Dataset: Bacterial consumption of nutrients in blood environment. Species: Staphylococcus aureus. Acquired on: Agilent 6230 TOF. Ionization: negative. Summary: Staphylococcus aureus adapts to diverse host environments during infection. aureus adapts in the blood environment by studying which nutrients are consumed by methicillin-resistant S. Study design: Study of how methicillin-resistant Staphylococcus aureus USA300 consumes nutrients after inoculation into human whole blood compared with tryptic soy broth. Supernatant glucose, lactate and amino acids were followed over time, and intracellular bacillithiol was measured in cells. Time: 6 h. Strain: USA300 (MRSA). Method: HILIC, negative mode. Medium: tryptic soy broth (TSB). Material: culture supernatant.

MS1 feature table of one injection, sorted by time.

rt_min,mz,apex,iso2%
1.48,339.033,2.4e4,-
1.48,190.034,2.0e4,-
1.48,571.496,2.0e4,-
1.48,190.065,1.7e4,-
1.48,626.170,1.6e4,-
1.48,222.041,1.4e4,-
1.50,188.019,4.4e4,-
1.50,254.079,3.9e4,-
1.50,424.161,3.4e4,-
1.50,224.047,2.9e4,-
1.50,212.034,2.7e4,-
1.50,276.095,2.7e4,-
1.50,202.066,2.3e4,-
1.50,202.034,1.9e4,-
1.50,325.181,1.9e4,-
1.50,256.074,1.6e4,-
1.50,249.069,1.5e4,-
1.50,403.075,1.4e4,-
1.50,744.241,1.1e4,-
1.50,339.197,9.8e3,-
1.51,176.054,4.9e4,-
1.51,175.034,4.6e4,-
1.51,329.013,3.5e4,-
1.51,653.218,2.8e4,-
1.51,481.159,2.0e4,-
1.51,305.090,1.9e4,-
1.51,434.133,1.7e4,-
1.53,535.189,5.0e4,-
1.53,557.241,4.1e4,-
1.53,299.082,3.4e4,-
1.53,138.983,3.1e4,-
1.53,289.098,3.0e4,-
1.53,132.029,2.9e4,-
1.53,480.162,2.6e4,-
1.53,196.033,2.4e4,-
1.53,337.056,1.9e4,-
1.53,272.998,1.8e4,-
1.53,415.095,1.7e4,-
1.53,466.160,1.6e4,-
1.53,409.140,1.2e4,-
1.53,378.020,9.5e3,-
1.55,113.936,4.0e4,-
1.55,194.996,3.5e4,-
1.55,599.272,3.5e4,-
1.55,342.132,3.4e4,-
1.55,475.196,3.3e4,-
1.55,398.164,2.9e4,-
1.55,432.159,2.9e4,-
1.55,703.274,2.8e4,-
1.55,79.957,2.6e4,-
1.55,229.042,2.1e4,-
1.55,478.176,1.9e4,-
1.55,303.081,1.7e4,-
1.55,161.050,1.7e4,-
1.55,664.260,1.6e4,-
1.55,94.981,1.4e4,-
1.55,380.120,1.4e4,-
1.55,194.033,1.4e4,-
1.55,415.176,1.1e4,-
1.56,580.199,4.7e4,-
1.56,110.975,4.3e4,-
1.56,461.179,4.0e4,-
1.56,393.140,3.8e4,-
1.56,402.151,3.7e4,-
1.56,768.344,3.5e4,-
1.56,151.006,2.5e4,-
1.56,507.172,2.3e4,-
1.56,632.255,2.3e4,-
1.56,567.200,2.2e4,-
1.56,245.076,2.2e4,-
1.56,367.090,2.1e4,-
1.56,185.992,2.0e4,-
1.56,388.969,2.0e4,-
1.56,430.097,1.9e4,-
1.56,307.107,1.7e4,-
1.56,122.975,1.6e4,-
1.56,620.244,1.4e4,-
1.56,546.190,1.4e4,-
1.56,604.254,1.4e4,-
1.56,689.280,1.3e4,-
1.56,657.290,1.2e4,-
1.56,400.091,1.1e4,-
1.58,585.260,5.1e4,-
1.58,406.137,4.2e4,-
1.58,395.114,4.2e4,-
1.58,182.997,3.3e4,-
1.58,394.122,3.0e4,-
1.58,338.975,2.6e4,-
1.58,437.133,2.4e4,-
1.58,606.230,2.0e4,-
1.58,368.101,1.9e4,-
1.58,409.131,1.8e4,-
1.58,576.223,1.5e4,-
1.58,510.178,1.4e4,-
1.58,638.224,1.3e4,-
1.58,180.007,1.1e4,-
1.60,285.071,3.8e4,-
1.60,184.018,3.1e4,-
1.60,433.084,3.0e4,-
1.60,425.137,2.3e4,-
